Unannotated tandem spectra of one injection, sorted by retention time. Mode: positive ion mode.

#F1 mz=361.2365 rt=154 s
strong (>30%): 361.235
medium (5-30%): 84.047 84.080 86.097 129.107 136.077 183.111 228.137

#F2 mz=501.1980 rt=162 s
strong (>30%): 393.210 501.198
medium (5-30%): 305.159 307.083 325.092 349.185 351.109 369.118 394.217 413.143
weak (<5%): 157.138 261.134 281.062 395.134

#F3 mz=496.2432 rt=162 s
strong (>30%): 108.997 153.022 393.213
medium (5-30%): 89.062 133.088 154.026 177.112 197.046 241.076 285.096 307.084 325.092 369.122 479.219

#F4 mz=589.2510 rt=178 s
strong (>30%): 481.262 589.250
medium (5-30%): 129.102 305.158 307.085 325.093 351.104 369.123 413.143 482.260 501.200
weak (<5%): 339.201 437.235 558.022

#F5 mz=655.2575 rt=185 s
strong (>30%): 655.258
medium (5-30%): 635.281
weak (<5%): 136.076 183.124 622.028 636.282 637.285 652.324

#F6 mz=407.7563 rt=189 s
strong (>30%): 182.058 210.088 406.165
medium (5-30%): 86.099 211.090
weak (<5%): 84.081 120.083 168.081 183.061 192.076 196.107 214.122 231.112 405.263

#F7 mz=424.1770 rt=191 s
strong (>30%): 182.093 228.100 424.174
medium (5-30%): 129.104 154.062 156.012 157.060 183.095 200.067 229.102
weak (<5%): 110.073 112.088 120.081 197.086

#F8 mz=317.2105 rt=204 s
strong (>30%): 107.086 133.084 150.090 184.030 277.089 315.152 315.657 317.211

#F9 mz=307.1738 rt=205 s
strong (>30%): 136.077 138.092 164.071
medium (5-30%): 89.061 124.077 139.095 152.072 165.075 261.099
weak (<5%): 122.062 133.085 137.080 249.123

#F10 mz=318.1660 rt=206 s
strong (>30%): 110.071 124.076 133.085 189.043 195.088 207.059

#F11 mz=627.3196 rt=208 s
strong (>30%): 624.033 627.320
medium (5-30%): 569.320 625.036
weak (<5%): 110.074 120.081 129.103 132.102 136.078 159.116 201.127 265.119 357.177 542.012

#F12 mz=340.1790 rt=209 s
strong (>30%): 89.061 133.087 340.178
medium (5-30%): 135.106 144.079 145.019 173.077 177.113 178.118 189.042 196.088 221.140 337.673 338.175

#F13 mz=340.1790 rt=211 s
strong (>30%): 89.061 133.087 177.113 233.072 337.673 340.178
medium (5-30%): 120.081 121.066 130.065 145.020 187.142 196.087 234.075

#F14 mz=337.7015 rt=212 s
strong (>30%): 89.062 120.081 133.088 163.029 164.072 165.050 177.116 189.044 196.090 207.060 233.071 251.082 293.148 315.163

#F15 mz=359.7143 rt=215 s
strong (>30%): 89.061 133.087 177.113
medium (5-30%): 80.057 87.047 102.069 134.090 144.078 189.044 207.053 217.106 233.071 277.096 287.148

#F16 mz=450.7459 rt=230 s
strong (>30%): 89.061 133.087 450.745
medium (5-30%): 134.091 144.079 166.092 177.113 221.140
weak (<5%): 131.073 178.117 435.219 437.232 447.740 448.238

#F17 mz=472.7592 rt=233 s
strong (>30%): 89.061 133.087 472.759
medium (5-30%): 144.078 166.091 177.113 221.138 469.748
weak (<5%): 131.071 134.091 178.116 391.193 435.224 470.253

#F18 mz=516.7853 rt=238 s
strong (>30%): 516.785
medium (5-30%): 89.061 133.087 144.078 166.092 177.114 221.139
weak (<5%): 131.071 134.090 178.116 188.104 435.220 513.777 514.278

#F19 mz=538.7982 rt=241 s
strong (>30%): 538.798
medium (5-30%): 89.061 133.087 144.078 166.091 177.113 221.139
weak (<5%): 90.064 134.090 178.116 188.104 265.165 375.200 535.792

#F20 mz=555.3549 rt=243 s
strong (>30%): 89.061 133.087 177.113
medium (5-30%): 87.046 102.069 124.082 131.072 134.091 144.078 146.095 155.101 166.091 188.105 221.140

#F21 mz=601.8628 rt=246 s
strong (>30%): 89.062 133.088 177.115
medium (5-30%): 87.046 102.070 124.083 131.073 134.092 144.079 155.102 166.093 178.119 188.106 221.141

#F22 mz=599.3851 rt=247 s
strong (>30%): 89.062 133.088 177.115
medium (5-30%): 87.047 102.069 124.083 134.092 144.079 146.097 155.101 166.092 188.105 221.141
weak (<5%): 175.098

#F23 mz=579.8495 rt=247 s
strong (>30%): 89.062 133.088 177.115
medium (5-30%): 73.031 80.057 87.046 102.069 124.083 134.092 144.080 146.097 155.103 166.091 221.141

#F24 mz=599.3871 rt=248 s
strong (>30%): 89.062 133.089 177.115
medium (5-30%): 87.046 102.070 124.083 134.092 144.080 155.102 166.093 188.107 221.141
weak (<5%): 131.073 199.128

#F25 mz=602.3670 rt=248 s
strong (>30%): 89.062 133.089 177.115
medium (5-30%): 73.031 87.047 102.070 124.084 131.073 134.091 144.080 146.096 155.102 166.093 221.141

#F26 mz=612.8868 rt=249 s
strong (>30%): 89.062 133.089 177.115 365.152 366.157
medium (5-30%): 102.070 124.083 155.102 221.142 313.158 321.163 325.156 343.170 490.237

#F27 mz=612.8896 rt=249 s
strong (>30%): 89.063 133.089 177.116 365.154
medium (5-30%): 102.071 124.084 155.102 202.088 313.158 321.163 325.161 343.173 366.157 490.239

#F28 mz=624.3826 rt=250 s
strong (>30%): 622.038
medium (5-30%): 89.063 133.089 177.117 540.015
weak (<5%): 144.081 166.093 393.978 455.993 476.002 477.997 558.025

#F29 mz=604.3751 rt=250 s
strong (>30%): 89.063 133.090 177.116
medium (5-30%): 80.057 90.065 102.071 120.083 124.084 129.107 134.095 146.096 155.106 316.177 602.227

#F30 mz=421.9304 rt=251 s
strong (>30%): 89.063 133.089 177.115
medium (5-30%): 73.033 87.047 102.071 124.085 140.056 141.064 144.080 152.061 221.141 222.077 233.071

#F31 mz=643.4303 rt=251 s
strong (>30%): 89.064 133.092 177.120
medium (5-30%): 87.049 102.073 124.087 131.076 134.096 144.084 146.100 155.106 166.097 188.110 221.148

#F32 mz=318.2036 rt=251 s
strong (>30%): 127.056 140.059 214.128
medium (5-30%): 91.059 100.081 117.076 129.076 131.092 141.062 143.092 157.108 171.103 197.100 271.156

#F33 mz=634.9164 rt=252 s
strong (>30%): 133.092 448.277 465.304
medium (5-30%): 89.064 127.056 177.120 197.100 214.128 361.206 447.292 449.281 466.306 467.312
weak (<5%): 87.049

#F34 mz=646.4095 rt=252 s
strong (>30%): 89.065 133.092 177.120
medium (5-30%): 87.049 102.073 124.087 131.077 134.095 144.084 146.102 155.106 166.098 175.104 221.149

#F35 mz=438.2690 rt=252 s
strong (>30%): 89.065 133.093 177.120
medium (5-30%): 73.033 80.059 87.048 102.073 124.087 144.084 166.098 221.151 347.182 393.228 435.243

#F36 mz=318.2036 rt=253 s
strong (>30%): 127.056 140.059
medium (5-30%): 91.059 100.081 117.075 129.076 131.092 141.063 143.092 157.108 171.103 197.101 214.127 271.156

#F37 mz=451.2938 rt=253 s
strong (>30%): 89.065 133.092 177.120
medium (5-30%): 73.033 102.074 124.086 134.096 144.083 146.102 166.098 196.095 221.147 437.252 449.304

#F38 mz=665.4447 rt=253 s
strong (>30%): 89.064 133.092 177.121
medium (5-30%): 87.049 102.072 124.087 131.077 144.084 146.102 155.107 166.097 178.124 188.112 221.149

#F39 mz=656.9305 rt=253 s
strong (>30%): 89.065 133.092
medium (5-30%): 73.033 102.073 124.087 131.076 144.083 146.100 155.106 177.121 221.148 487.287 488.288
weak (<5%): 166.097

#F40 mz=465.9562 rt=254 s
strong (>30%): 89.062 133.088 176.074 177.115 301.091 464.154
medium (5-30%): 102.070 144.079 166.093 218.121 221.141 302.097 303.088 448.265

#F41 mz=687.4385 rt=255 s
strong (>30%): 89.062 133.089 177.115
medium (5-30%): 102.069 117.094 124.083 134.092 144.079 146.095 155.101 166.092 188.104 199.129 221.141

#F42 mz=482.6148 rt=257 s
strong (>30%): 89.061 133.087 144.079 177.113
medium (5-30%): 80.057 102.070 124.082 134.092 166.091 188.106 221.139 349.184 391.191 435.226

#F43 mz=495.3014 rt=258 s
strong (>30%): 89.062 133.087 144.078 177.113
medium (5-30%): 80.053 102.069 124.081 131.071 146.096 166.092 218.102 221.139 287.154 375.199

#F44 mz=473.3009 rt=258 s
strong (>30%): 345.145 346.146
medium (5-30%): 89.061 133.088 285.124 347.154
weak (<5%): 131.072 146.097 317.149 323.119

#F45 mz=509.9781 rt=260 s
strong (>30%): 89.062 133.087 177.113
medium (5-30%): 87.048 102.069 124.082 144.078 166.090 178.118 221.136 349.185 393.212 437.231 478.233

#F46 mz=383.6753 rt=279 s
strong (>30%): 98.007 127.052 156.049 187.091
medium (5-30%): 116.017 117.071 120.083 131.086 138.038 140.055 169.081 250.159 252.176 361.194

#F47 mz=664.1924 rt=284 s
strong (>30%): 223.995 271.962 508.150 509.154
medium (5-30%): 69.035 86.099 113.061 129.103 207.998 272.965 510.154 534.132 552.135 586.220

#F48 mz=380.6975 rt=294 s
strong (>30%): 140.054
medium (5-30%): 91.056 100.076 117.072 127.051 131.086 142.049 171.097 197.091 214.123 361.186
weak (<5%): 141.065 157.101 252.173

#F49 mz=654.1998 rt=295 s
strong (>30%): 654.202
medium (5-30%): 129.107 245.003 415.219 497.188 498.157 499.158 542.153 570.224 571.230 595.220 596.208 612.182 613.182

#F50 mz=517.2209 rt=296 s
strong (>30%): 142.939 517.219
medium (5-30%): 89.062 133.088 264.996 397.273 419.256 464.282 465.283
weak (<5%): 124.081 144.934 177.112 395.255 481.266

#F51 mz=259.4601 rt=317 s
strong (>30%): 98.008 116.018 140.055
medium (5-30%): 91.056 99.018 100.076 117.071 127.052 129.070 131.085 159.023 171.094
weak (<5%): 70.997 141.057

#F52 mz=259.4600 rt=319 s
strong (>30%): 98.007 116.017 140.054
medium (5-30%): 70.996 91.056 99.018 117.072 127.052 129.071 131.086 141.057 143.088 159.025 171.098

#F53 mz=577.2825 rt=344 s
strong (>30%): 311.128
medium (5-30%): 142.940 312.131 313.127
weak (<5%): 329.141

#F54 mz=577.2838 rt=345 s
strong (>30%): 311.128
medium (5-30%): 142.941 312.131 313.128
weak (<5%): 308.147 329.137

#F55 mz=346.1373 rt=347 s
strong (>30%): 136.923 154.935 172.945
medium (5-30%): 138.923 156.930 190.955 305.113 323.122
weak (<5%): 137.923 140.919 174.943 243.163 259.155 341.137

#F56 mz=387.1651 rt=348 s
strong (>30%): 136.924 154.934 172.945
medium (5-30%): 190.955 305.112 323.123 341.132 359.142
weak (<5%): 156.931 243.165 261.180 326.878 344.880 377.150

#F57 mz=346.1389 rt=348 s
strong (>30%): 136.924 154.934 172.945
medium (5-30%): 138.919 156.929 190.956 261.176 341.132
weak (<5%): 120.929 174.939 208.966 225.153 305.111 323.119

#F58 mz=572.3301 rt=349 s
strong (>30%): 120.958 142.941 289.146 311.130
medium (5-30%): 89.061 133.089 259.208 290.149 291.146 522.311 522.814
weak (<5%): 177.118 260.213 523.306

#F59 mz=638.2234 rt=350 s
strong (>30%): 113.062 245.991 482.181
medium (5-30%): 69.036 179.983 182.030 197.994 202.160 311.132 331.082 483.180 484.176 588.352 594.248

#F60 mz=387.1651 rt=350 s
strong (>30%): 136.923 154.934 172.945
medium (5-30%): 190.956 305.113 323.124 341.133 359.146
weak (<5%): 138.921 192.883 261.176 272.842 324.126 342.135

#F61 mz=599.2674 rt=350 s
strong (>30%): 311.129
medium (5-30%): 142.940 312.132 313.127 599.267
weak (<5%): 133.087 314.130 329.141 554.380

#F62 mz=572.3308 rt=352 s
strong (>30%): 120.959 289.147 311.130 522.310
medium (5-30%): 133.088 142.940 290.149 431.281 444.259 445.260 493.312 522.816 523.307 570.266

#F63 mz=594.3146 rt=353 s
strong (>30%): 311.130
medium (5-30%): 142.941 312.133 313.129 329.142 544.324 544.828
weak (<5%): 274.887 311.089 443.071 545.329

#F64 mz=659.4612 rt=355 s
strong (>30%): 357.283
medium (5-30%): 195.141 215.183 254.215 339.272 358.287
weak (<5%): 175.151 221.157 247.172 261.188 275.205 321.263 359.290 610.370

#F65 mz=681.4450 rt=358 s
strong (>30%): 415.287 416.291
medium (5-30%): 293.224 413.272 433.298 632.382
weak (<5%): 357.282 414.278 417.294 434.302 632.880

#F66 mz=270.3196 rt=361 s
strong (>30%): 270.320
medium (5-30%): 186.225
weak (<5%): 102.130 158.193 184.208 187.230

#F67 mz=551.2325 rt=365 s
strong (>30%): 551.232
medium (5-30%): 89.061 133.089 165.094 205.164 249.189
weak (<5%): 121.068 177.116 209.122 250.194 359.213 431.283 471.284 531.356

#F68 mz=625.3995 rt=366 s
strong (>30%): 622.035 625.398
medium (5-30%): 477.996 540.013 623.039
weak (<5%): 331.957 393.975 413.981 455.993 476.000 541.015 558.026

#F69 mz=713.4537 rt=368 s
strong (>30%): 713.453
weak (<5%): 133.089

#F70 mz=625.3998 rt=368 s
strong (>30%): 622.036 625.400
medium (5-30%): 540.013 623.039
weak (<5%): 393.976 455.993 475.997 477.996 541.015 558.026

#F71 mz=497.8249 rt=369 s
strong (>30%): 89.063 133.089 147.084 177.116 349.189 393.215 437.243 481.269 495.264
medium (5-30%): 87.047 173.100 191.110 305.163 451.237

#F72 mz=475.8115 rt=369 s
strong (>30%): 89.063 133.089 147.084 177.115 305.162 393.216 437.243
medium (5-30%): 173.100 191.111 259.210 261.136 349.189 407.210 451.237

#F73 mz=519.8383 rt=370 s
strong (>30%): 89.062 133.089 147.084 177.116 437.241 481.269
medium (5-30%): 102.070 124.084 144.080 191.111 305.162 349.188 393.216 495.265

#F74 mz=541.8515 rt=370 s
strong (>30%): 89.063 133.089 177.116 481.269
medium (5-30%): 87.047 124.084 144.080 147.084 191.110 349.189 393.216 437.242 525.296 539.289

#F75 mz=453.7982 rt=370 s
strong (>30%): 89.063 133.089 147.084 191.110 393.216
medium (5-30%): 102.070 173.099 177.116 233.075 261.134 305.163 349.190 437.243 451.237

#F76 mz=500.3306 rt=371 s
strong (>30%): 89.063 133.089 147.084 177.116 349.189 437.243 481.269
medium (5-30%): 144.080 191.111 305.162 393.215 495.264 497.295 497.795

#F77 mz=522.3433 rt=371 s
strong (>30%): 89.063 133.089 147.084 177.116 393.216 437.243 481.269
medium (5-30%): 144.080 191.110 305.163 349.189 495.264 519.309 519.810

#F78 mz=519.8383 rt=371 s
strong (>30%): 89.063 133.089 147.084 177.116 481.269
medium (5-30%): 102.070 124.084 144.080 191.111 305.162 349.189 393.215 437.243 495.265

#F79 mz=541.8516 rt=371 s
strong (>30%): 89.063 133.089 177.116 481.269 525.295
medium (5-30%): 144.080 147.084 191.110 221.143 349.189 393.216 437.242 495.264 539.290

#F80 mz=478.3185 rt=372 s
strong (>30%): 89.063 133.089 147.083 177.115 191.110 349.189 393.216 437.243
medium (5-30%): 173.100 261.137 305.163 451.236 475.282 475.781

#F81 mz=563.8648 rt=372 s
strong (>30%): 89.062 133.089 177.116 481.268 525.296
medium (5-30%): 144.080 147.084 166.094 191.110 221.142 349.189 393.216 437.243 539.289

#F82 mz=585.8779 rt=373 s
strong (>30%): 89.063 133.089 177.116 525.295 569.324
medium (5-30%): 144.080 147.084 166.093 221.142 393.216 437.243 481.269 539.290 583.317

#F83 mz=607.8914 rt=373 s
strong (>30%): 89.063 133.089 177.116 569.322
medium (5-30%): 144.080 147.083 155.103 166.094 188.107 221.142 437.242 481.269 525.296 583.318

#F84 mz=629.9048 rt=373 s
strong (>30%): 89.063 133.089 144.080 177.116 569.322 613.349
medium (5-30%): 147.084 155.103 166.094 188.106 221.142 437.244 481.270 525.296

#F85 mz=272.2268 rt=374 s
strong (>30%): 90.058
medium (5-30%): 81.072 85.104 95.088 109.104
weak (<5%): 67.057 71.088 83.088 91.061 123.120 183.178

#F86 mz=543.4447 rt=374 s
strong (>30%): 90.058 272.227
medium (5-30%): 183.178 273.230
weak (<5%): 91.061 95.088 109.104 184.181 254.216

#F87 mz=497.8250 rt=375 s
strong (>30%): 89.063 133.090 147.084 437.242 481.270
medium (5-30%): 102.071 144.080 177.116 191.110 305.160 393.216 407.209 451.238 495.262

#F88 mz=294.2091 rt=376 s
strong (>30%): 294.208
medium (5-30%): 112.040 223.139 260.164 284.193 285.201
weak (<5%): 128.001 226.161 259.160 266.185 267.191 276.195

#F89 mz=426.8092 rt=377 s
strong (>30%): 90.058 266.184 284.195 302.205 310.174 328.185
medium (5-30%): 241.152 259.163 285.198 303.209 311.177 320.219 329.187 346.195

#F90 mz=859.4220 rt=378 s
strong (>30%): 316.191
medium (5-30%): 317.194 859.421
weak (<5%): 758.485

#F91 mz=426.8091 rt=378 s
strong (>30%): 90.058 266.184 284.194 302.205 310.173 328.185
medium (5-30%): 223.139 241.152 259.162 285.197 303.208 320.217 329.188 346.195

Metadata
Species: Homo sapiens
Mass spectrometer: maXis
Preparation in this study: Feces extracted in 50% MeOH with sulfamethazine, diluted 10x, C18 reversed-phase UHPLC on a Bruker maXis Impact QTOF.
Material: feces
Extract: 50% methanol
Method: C18 RP-UHPLC, Bruker maXis Impact
Treatment: with buffer
Clinical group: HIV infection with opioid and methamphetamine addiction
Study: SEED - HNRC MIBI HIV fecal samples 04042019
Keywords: CMI, SEED, HIV, fecal, Human
Accession: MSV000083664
